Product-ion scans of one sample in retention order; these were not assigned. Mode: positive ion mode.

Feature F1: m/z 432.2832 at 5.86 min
strong (>30%): 413.3042 430.3185 432.2810
medium (5-30%): 173.1367 185.1322 213.1692 215.1835 269.2291 337.2434 354.9167 395.2999 397.3163 414.3092 415.3207

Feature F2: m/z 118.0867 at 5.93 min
strong (>30%): 118.0852
medium (5-30%): 106.5188 108.0246

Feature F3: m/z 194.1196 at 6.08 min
strong (>30%): 194.1216
medium (5-30%): 89.0582 133.0597 135.1132

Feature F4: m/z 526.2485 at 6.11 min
strong (>30%): 197.0822 526.2488
medium (5-30%): 121.1042 126.0201 154.0632 184.0770 198.0849 213.1268 234.1077 249.1163 263.1340 279.2456 380.2015 523.2930

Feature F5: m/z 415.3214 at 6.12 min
strong (>30%): 147.1188 159.1178 161.1336 395.2980 397.2986 413.2733 413.3029
medium (5-30%): 119.0870 141.0728 182.1125 185.0631 252.1882 339.2248 398.3060

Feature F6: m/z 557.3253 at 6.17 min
strong (>30%): 557.3259
medium (5-30%): 130.0863 335.2237
weak (<5%): 85.0264 122.0292 144.0993 233.1964 311.2052 336.2278 456.3114 479.3004 499.4077 539.3813 555.3469

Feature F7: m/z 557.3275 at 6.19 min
strong (>30%): 557.3268
medium (5-30%): 85.0285 335.2226 554.2323
weak (<5%): 130.0883 144.0998 149.1357 256.1397 299.0643 317.1448 363.2533 379.7519 554.3371 555.3690

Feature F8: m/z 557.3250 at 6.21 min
strong (>30%): 557.3302
medium (5-30%): 130.0870 131.0818 253.1555 279.2374 335.2187 454.2464 477.6685 485.7859 499.2802 521.3465 539.3414 554.3536 555.2874

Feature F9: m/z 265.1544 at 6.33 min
strong (>30%): 134.0693 157.0890 183.1206 197.1006 201.1102 213.0905 224.1287 235.1131 237.1414 241.1362 245.1572 254.1378 255.0827 265.1512

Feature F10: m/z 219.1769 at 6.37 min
strong (>30%): 219.1767
medium (5-30%): 133.1057 148.0914 151.0428 156.0748 162.0645 162.1475 190.0979 195.9948 203.1440 204.1493 208.1258
weak (<5%): 186.1021 186.1391

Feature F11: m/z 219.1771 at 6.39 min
strong (>30%): 219.1761
medium (5-30%): 107.0857 131.9988 143.0545 177.0699 194.1063 195.0167 197.8405 201.0212 202.1074 203.1495 207.1342 207.8005
weak (<5%): 157.1008

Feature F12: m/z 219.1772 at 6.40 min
strong (>30%): 219.1760
medium (5-30%): 146.9540 167.0215 176.9999 185.0460 188.1158 200.0510 203.1455 204.1455

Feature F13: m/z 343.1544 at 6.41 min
strong (>30%): 343.1509
medium (5-30%): 84.0808 128.1491 133.1016 166.1369 195.1367 200.1665 277.2209 279.2371 288.0791 301.1739 323.2642 333.1790 341.2427

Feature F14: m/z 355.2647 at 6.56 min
strong (>30%): 355.2619
medium (5-30%): 109.0973 119.0881 129.1021 135.1187 185.1327 209.1668 215.1830 261.1931 265.2567 266.2672 275.2094 295.2090 353.2303

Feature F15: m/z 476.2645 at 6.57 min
strong (>30%): 119.0842 281.1423 415.2111
medium (5-30%): 118.0907 155.8346 166.0994 173.0941 175.1157 177.0997 447.2454 460.4270 473.2982 473.3491 474.2959

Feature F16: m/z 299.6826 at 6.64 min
strong (>30%): 238.1429 247.1507 256.1542 265.1567
medium (5-30%): 119.0874 177.1270 178.1002 224.1232 229.1389 233.1314 268.1617 274.1615 277.1683 286.1714

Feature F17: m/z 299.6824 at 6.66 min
strong (>30%): 247.1475 256.1544 265.1566
medium (5-30%): 81.0707 215.1224 224.1248 233.1324 238.1456 257.1608 266.1509 268.1569 274.1645 277.1682 286.1716

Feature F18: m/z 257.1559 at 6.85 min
strong (>30%): 225.1340 234.1389 246.1515
medium (5-30%): 81.0681 157.0688 164.0804 184.0964 197.1029 207.1250 216.1330 233.1329 237.1434 243.1425 255.1550

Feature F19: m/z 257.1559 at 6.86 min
strong (>30%): 225.1346 234.1408 237.1440 246.1483
medium (5-30%): 164.0782 170.0787 177.0858 184.0947 197.1011 198.1087 216.1294 226.1313 243.1465 247.1479

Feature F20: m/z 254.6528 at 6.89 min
strong (>30%): 225.1347 234.1385
medium (5-30%): 81.0684 95.0834 177.0919 178.0942 199.0580 206.1045 216.1330 219.0702 227.0712 242.1378 243.1444 246.1539

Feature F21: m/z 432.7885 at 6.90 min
strong (>30%): 357.2801 412.2745 412.7750 413.2398 421.2782 431.2507
medium (5-30%): 135.1171 358.2800 394.7621 395.2226 403.2694 403.7736 414.2400 421.7816

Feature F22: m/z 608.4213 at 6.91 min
strong (>30%): 357.2801 608.4215
medium (5-30%): 147.1189 358.2861 395.2249 413.2379 431.2472 447.2449 449.2572 450.2565 467.2699 599.4135 599.9094
weak (<5%): 432.2535

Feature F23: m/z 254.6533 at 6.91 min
strong (>30%): 225.1358 234.1408
medium (5-30%): 83.0824 93.0681 109.0999 144.0660 168.0853 169.0829 184.0990 224.1274 233.1369 243.1436 245.1408 245.8117

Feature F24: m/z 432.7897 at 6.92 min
strong (>30%): 357.2810 403.2707 412.2735 412.7788 413.2367 421.2837 431.2492
medium (5-30%): 358.2856 394.2620 395.2257 403.7722 411.2760 414.2438 421.7799

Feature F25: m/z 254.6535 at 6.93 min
strong (>30%): 225.1353 234.1395
medium (5-30%): 95.0851 107.0882 109.1018 184.0950 216.1320 217.0788 225.2668 229.0706 233.1395 243.1483 245.1371 246.1503

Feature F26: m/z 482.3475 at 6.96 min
strong (>30%): 90.0538 482.3532
medium (5-30%): 149.0950 201.1667 211.0976 286.1970 299.2626 345.2309 384.8097 437.2690 462.2949 463.3449 466.2630 480.3489

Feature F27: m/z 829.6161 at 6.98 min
strong (>30%): 357.2798
medium (5-30%): 299.2589 307.2627 355.2651 358.2834 375.2899 383.2952 401.3068 402.3080 419.3161 420.3209 437.1931 440.2804 829.6215

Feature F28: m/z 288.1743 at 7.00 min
strong (>30%): 286.2750
medium (5-30%): 95.0836 183.1184 192.0930 238.1112 238.1432 251.2392 256.1605 256.2642 257.2666 264.1639 268.2645 285.1570 286.2380

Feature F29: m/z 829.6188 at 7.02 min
strong (>30%): 357.2812 401.3068
medium (5-30%): 299.2587 307.2640 308.2681 337.2535 355.2649 358.2856 375.2908 383.2964 402.3105 419.3174 440.2796 829.6195

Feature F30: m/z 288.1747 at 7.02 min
strong (>30%): 286.2761
medium (5-30%): 81.0675 95.0872 177.0813 189.1775 213.1032 226.2559 238.1402 238.2489 249.1384 256.2599 257.2714 258.1322 268.1678

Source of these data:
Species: Mus musculus
Instrument: maXis
Preparation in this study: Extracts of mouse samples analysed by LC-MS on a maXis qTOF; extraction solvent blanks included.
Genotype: Rag1 knockout
Model: MUP-uPA
Dataset: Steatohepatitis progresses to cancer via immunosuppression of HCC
